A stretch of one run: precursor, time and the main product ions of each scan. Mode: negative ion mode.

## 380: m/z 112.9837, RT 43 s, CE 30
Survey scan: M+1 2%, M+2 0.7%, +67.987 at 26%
Mz:53.4997 | I:21 / Mz:56.6775 | I:22 / Mz:68.9938 | I:45 / Mz:69.1589 | I:29 / Mz:70.4095 | I:31
Mz:71.7226 | I:28 / Mz:84.9887 | I:100 / Mz:100.9614 | I:22

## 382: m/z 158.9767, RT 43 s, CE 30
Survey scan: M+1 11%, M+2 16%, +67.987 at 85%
Mz:86.9919 | I:6 / Mz:97.0640 | I:3 / Mz:102.9868 | I:31 / Mz:103.9876 | I:4 / Mz:114.9867 | I:6
Mz:130.9817 | I:100 / Mz:131.9827 | I:12 / Mz:158.9766 | I:6

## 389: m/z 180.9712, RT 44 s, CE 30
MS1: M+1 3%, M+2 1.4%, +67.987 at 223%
Mz:112.9837 | I:100

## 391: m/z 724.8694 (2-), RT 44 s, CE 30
Mz:112.9837 | I:100 / Mz:180.9713 | I:27 / Mz:248.9592 | I:67 / Mz:316.9464 | I:45 / Mz:384.9337 | I:19
Mz:452.9207 | I:8 / Mz:520.9081 | I:3

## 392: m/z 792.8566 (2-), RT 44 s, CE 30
Mz:112.9837 | I:100 / Mz:180.9713 | I:29 / Mz:248.9592 | I:82 / Mz:249.9628 | I:2 / Mz:316.9464 | I:49
Mz:384.9337 | I:32 / Mz:452.9209 | I:17 / Mz:520.9078 | I:8 / Mz:588.8953 | I:4 / Mz:656.8843 | I:2

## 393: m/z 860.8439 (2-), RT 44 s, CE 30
Mz:180.9713 | I:34 / Mz:248.9592 | I:100 / Mz:249.9626 | I:3 / Mz:316.9464 | I:76 / Mz:317.9501 | I:3
Mz:384.9338 | I:44 / Mz:385.9369 | I:2 / Mz:452.9210 | I:34 / Mz:520.9079 | I:19 / Mz:588.8953 | I:9
Mz:656.8822 | I:5 / Mz:724.8692 | I:4 / Mz:792.8582 | I:3 / Mz:860.8466 | I:2

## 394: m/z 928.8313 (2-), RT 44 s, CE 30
Mz:180.9713 | I:31 / Mz:248.9592 | I:100 / Mz:249.9625 | I:3 / Mz:316.9464 | I:68 / Mz:317.9499 | I:3
Mz:384.9337 | I:50 / Mz:385.9368 | I:2 / Mz:452.9209 | I:38 / Mz:453.9240 | I:2 / Mz:520.9080 | I:30
Mz:588.8951 | I:16 / Mz:656.8823 | I:9 / Mz:724.8696 | I:6 / Mz:792.8568 | I:5 / Mz:860.8438 | I:5
Mz:928.8315 | I:3 / Mz:996.8191 | I:2

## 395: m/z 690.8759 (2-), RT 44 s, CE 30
Mz:112.9837 | I:100 / Mz:113.9871 | I:2 / Mz:180.9713 | I:21 / Mz:248.9592 | I:58 / Mz:249.9626 | I:2
Mz:316.9464 | I:34 / Mz:384.9337 | I:17 / Mz:452.9209 | I:11 / Mz:520.9081 | I:8 / Mz:588.8957 | I:5

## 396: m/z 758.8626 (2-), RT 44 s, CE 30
Mz:112.9837 | I:100 / Mz:113.9871 | I:2 / Mz:180.9713 | I:26 / Mz:248.9592 | I:66 / Mz:249.9627 | I:3
Mz:316.9464 | I:42 / Mz:317.9490 | I:2 / Mz:384.9337 | I:22 / Mz:452.9208 | I:16 / Mz:520.9080 | I:13
Mz:588.8953 | I:9 / Mz:656.8824 | I:5 / Mz:724.8696 | I:3

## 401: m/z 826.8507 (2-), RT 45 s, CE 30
Mz:113.9873 | I:2 / Mz:180.9713 | I:34 / Mz:248.9592 | I:100 / Mz:249.9622 | I:4 / Mz:316.9463 | I:66
Mz:317.9495 | I:3 / Mz:384.9336 | I:35 / Mz:452.9209 | I:26 / Mz:453.9251 | I:2 / Mz:520.9078 | I:21
Mz:588.8953 | I:18 / Mz:656.8824 | I:13 / Mz:724.8704 | I:10 / Mz:792.8560 | I:5 / Mz:860.8416 | I:3

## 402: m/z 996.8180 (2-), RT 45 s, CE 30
Mz:180.9713 | I:31 / Mz:248.9591 | I:100 / Mz:249.9625 | I:4 / Mz:316.9463 | I:75 / Mz:317.9496 | I:3
Mz:384.9336 | I:43 / Mz:452.9207 | I:44 / Mz:453.9241 | I:3 / Mz:520.9077 | I:34 / Mz:521.9111 | I:2
Mz:588.8950 | I:25 / Mz:656.8826 | I:13 / Mz:724.8696 | I:9 / Mz:792.8558 | I:7 / Mz:860.8441 | I:7
Mz:928.8320 | I:6 / Mz:996.8182 | I:5 / Mz:1064.8065 | I:4

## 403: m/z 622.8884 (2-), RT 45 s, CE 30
Mz:96.8371 | I:5 / Mz:112.9837 | I:100 / Mz:113.9870 | I:2 / Mz:180.9712 | I:21 / Mz:248.9591 | I:46
Mz:316.9461 | I:23 / Mz:384.9333 | I:8 / Mz:452.9224 | I:5 / Mz:520.9056 | I:3

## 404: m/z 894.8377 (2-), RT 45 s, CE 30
Mz:180.9713 | I:34 / Mz:248.9592 | I:100 / Mz:249.9629 | I:4 / Mz:316.9464 | I:68 / Mz:317.9494 | I:4
Mz:384.9337 | I:39 / Mz:385.9371 | I:2 / Mz:452.9210 | I:31 / Mz:453.9244 | I:2 / Mz:520.9078 | I:26
Mz:588.8951 | I:22 / Mz:656.8824 | I:16 / Mz:724.8699 | I:14 / Mz:792.8561 | I:11 / Mz:793.8584 | I:2
Mz:860.8434 | I:9 / Mz:928.8300 | I:5 / Mz:996.8184 | I:2

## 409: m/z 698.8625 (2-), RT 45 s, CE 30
Mz:112.9837 | I:100 / Mz:113.9870 | I:2 / Mz:180.9713 | I:21 / Mz:248.9592 | I:54 / Mz:249.9629 | I:2
Mz:316.9464 | I:33 / Mz:384.9337 | I:15 / Mz:452.9207 | I:11 / Mz:520.9071 | I:6 / Mz:588.8964 | I:4

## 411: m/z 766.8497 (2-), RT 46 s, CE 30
Mz:112.9837 | I:100 / Mz:129.9741 | I:2 / Mz:180.9713 | I:25 / Mz:248.9591 | I:65 / Mz:249.9623 | I:3
Mz:316.9464 | I:41 / Mz:317.9505 | I:2 / Mz:384.9337 | I:21 / Mz:452.9208 | I:17 / Mz:520.9077 | I:13
Mz:588.8949 | I:9 / Mz:656.8820 | I:5

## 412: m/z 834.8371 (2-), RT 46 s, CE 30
Mz:129.9738 | I:2 / Mz:180.9713 | I:37 / Mz:248.9592 | I:100 / Mz:249.9622 | I:4 / Mz:316.9464 | I:67
Mz:317.9500 | I:3 / Mz:384.9336 | I:38 / Mz:452.9208 | I:26 / Mz:520.9077 | I:22 / Mz:588.8948 | I:18
Mz:656.8823 | I:11 / Mz:724.8701 | I:10 / Mz:792.8546 | I:6 / Mz:860.8439 | I:3

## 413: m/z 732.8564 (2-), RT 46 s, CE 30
Mz:112.9837 | I:100 / Mz:180.9713 | I:24 / Mz:248.9591 | I:64 / Mz:249.9625 | I:3 / Mz:316.9464 | I:37
Mz:317.9500 | I:2 / Mz:384.9337 | I:18 / Mz:452.9209 | I:14 / Mz:520.9085 | I:9 / Mz:588.8951 | I:7
Mz:656.8826 | I:3

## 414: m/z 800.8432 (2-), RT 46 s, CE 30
Mz:112.9837 | I:100 / Mz:129.9740 | I:2 / Mz:180.9713 | I:25 / Mz:248.9591 | I:69 / Mz:249.9624 | I:3
Mz:316.9463 | I:43 / Mz:384.9337 | I:23 / Mz:452.9207 | I:18 / Mz:520.9078 | I:14 / Mz:588.8947 | I:12
Mz:656.8829 | I:7 / Mz:724.8682 | I:4 / Mz:792.8570 | I:2

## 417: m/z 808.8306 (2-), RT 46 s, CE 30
Mz:112.9837 | I:100 / Mz:180.9713 | I:29 / Mz:248.9592 | I:82 / Mz:249.9620 | I:2 / Mz:316.9464 | I:55
Mz:317.9504 | I:2 / Mz:384.9337 | I:34 / Mz:452.9211 | I:19 / Mz:520.9086 | I:7 / Mz:588.8953 | I:3

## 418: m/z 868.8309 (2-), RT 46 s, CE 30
Mz:180.9714 | I:32 / Mz:248.9592 | I:100 / Mz:316.9464 | I:60 / Mz:384.9339 | I:34 / Mz:452.9211 | I:27
Mz:520.9077 | I:22 / Mz:588.8950 | I:23 / Mz:596.8442 | I:6 / Mz:656.8816 | I:14 / Mz:724.8698 | I:10
Mz:792.8551 | I:7 / Mz:808.7101 | I:7 / Mz:860.8428 | I:6 / Mz:876.6929 | I:8 / Mz:944.6808 | I:6
Mz:1012.6730 | I:9 / Mz:1080.6588 | I:6 / Mz:1216.6373 | I:6

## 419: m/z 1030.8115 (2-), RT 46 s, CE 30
Mz:180.9712 | I:42 / Mz:248.9592 | I:100 / Mz:316.9464 | I:66 / Mz:384.9335 | I:41 / Mz:452.9209 | I:33
Mz:520.9081 | I:26 / Mz:526.8265 | I:39 / Mz:576.8042 | I:26 / Mz:588.8964 | I:21 / Mz:594.8137 | I:32
Mz:644.7908 | I:38 / Mz:662.8005 | I:20 / Mz:690.7851 | I:24 / Mz:712.7776 | I:47 / Mz:758.7722 | I:25
Mz:780.7659 | I:39 / Mz:826.7577 | I:21 / Mz:848.7512 | I:54

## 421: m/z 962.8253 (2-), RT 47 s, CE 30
Mz:458.8401 | I:15 / Mz:508.8157 | I:23 / Mz:526.8270 | I:71 / Mz:576.8027 | I:36 / Mz:594.8141 | I:60
Mz:644.7906 | I:61 / Mz:662.8021 | I:27 / Mz:690.7872 | I:14 / Mz:712.7783 | I:67 / Mz:758.7719 | I:14
Mz:780.7650 | I:100 / Mz:848.7531 | I:38 / Mz:872.6156 | I:15 / Mz:894.5937 | I:18 / Mz:1040.6241 | I:14
Mz:1176.6007 | I:19 / Mz:1244.5833 | I:15 / Mz:1448.5481 | I:16

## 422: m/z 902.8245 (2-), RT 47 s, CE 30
Mz:566.7530 | I:42 / Mz:788.7258 | I:39 / Mz:808.7095 | I:61 / Mz:876.7001 | I:88 / Mz:922.6599 | I:68
Mz:944.6871 | I:87 / Mz:990.6489 | I:64 / Mz:1012.6769 | I:100 / Mz:1040.6248 | I:58 / Mz:1080.6644 | I:83
Mz:1108.6069 | I:97 / Mz:1148.6626 | I:53 / Mz:1176.5979 | I:82 / Mz:1216.6310 | I:54 / Mz:1284.6298 | I:98
Mz:1312.5790 | I:50 / Mz:1352.6198 | I:65 / Mz:1380.5535 | I:61

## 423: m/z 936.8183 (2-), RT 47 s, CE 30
Mz:650.6754 | I:62 / Mz:668.6835 | I:39 / Mz:686.6888 | I:27 / Mz:690.6828 | I:100 / Mz:708.6934 | I:72
Mz:730.6723 | I:45 / Mz:758.6536 | I:27 / Mz:776.6816 | I:51 / Mz:790.5952 | I:77 / Mz:798.6572 | I:64
Mz:821.6484 | I:29 / Mz:844.6545 | I:80 / Mz:1012.6803 | I:28 / Mz:1080.6674 | I:36 / Mz:1108.6119 | I:33
Mz:1176.5929 | I:30 / Mz:1284.6499 | I:30 / Mz:1352.6376 | I:27

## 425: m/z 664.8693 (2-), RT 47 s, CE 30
Mz:92.9262 | I:9 / Mz:96.9677 | I:16 / Mz:102.9549 | I:21 / Mz:112.9838 | I:15 / Mz:384.8210 | I:25
Mz:424.8127 | I:12 / Mz:442.7782 | I:29 / Mz:460.7902 | I:46 / Mz:482.7717 | I:100 / Mz:492.8008 | I:12
Mz:508.7503 | I:33 / Mz:526.7607 | I:36 / Mz:528.7783 | I:19 / Mz:544.7711 | I:29 / Mz:550.7586 | I:74
Mz:610.6986 | I:28 / Mz:618.7482 | I:28 / Mz:628.7072 | I:40

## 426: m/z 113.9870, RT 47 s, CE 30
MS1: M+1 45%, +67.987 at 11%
Mz:53.0500 | I:8 / Mz:59.0120 | I:20 / Mz:68.0726 | I:100 / Mz:68.9964 | I:9 / Mz:71.0486 | I:20

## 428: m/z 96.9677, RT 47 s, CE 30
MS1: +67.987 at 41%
Mz:78.9572 | I:100 / Mz:96.9677 | I:19

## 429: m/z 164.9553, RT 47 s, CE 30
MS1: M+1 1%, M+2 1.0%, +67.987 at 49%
Mz:78.9572 | I:19 / Mz:96.9677 | I:100

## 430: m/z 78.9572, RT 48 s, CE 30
Mz:68.6615 | I:1 / Mz:78.9572 | I:100

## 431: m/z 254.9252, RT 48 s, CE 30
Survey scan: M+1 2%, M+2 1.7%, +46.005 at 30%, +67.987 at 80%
Mz:69.0080 | I:3 / Mz:78.9572 | I:31 / Mz:92.9260 | I:3 / Mz:112.9834 | I:5 / Mz:186.9373 | I:100
Mz:254.9255 | I:5

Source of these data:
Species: Homo sapiens
Study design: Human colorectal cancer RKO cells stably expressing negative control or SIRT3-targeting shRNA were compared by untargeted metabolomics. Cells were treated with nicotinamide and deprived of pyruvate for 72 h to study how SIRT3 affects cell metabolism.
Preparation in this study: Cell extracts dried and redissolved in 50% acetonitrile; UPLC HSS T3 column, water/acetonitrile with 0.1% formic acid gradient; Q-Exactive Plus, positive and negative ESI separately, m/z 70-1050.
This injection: material: colorectal cancer cells; treatment: nicotinamide 10 mM for 6 h, then pyruvate deprivation; method: negative mode, HSS T3 reversed phase; time: 72 h pyruvate deprivation; genotype: wild type (negative control shRNA); strain: RKO
Data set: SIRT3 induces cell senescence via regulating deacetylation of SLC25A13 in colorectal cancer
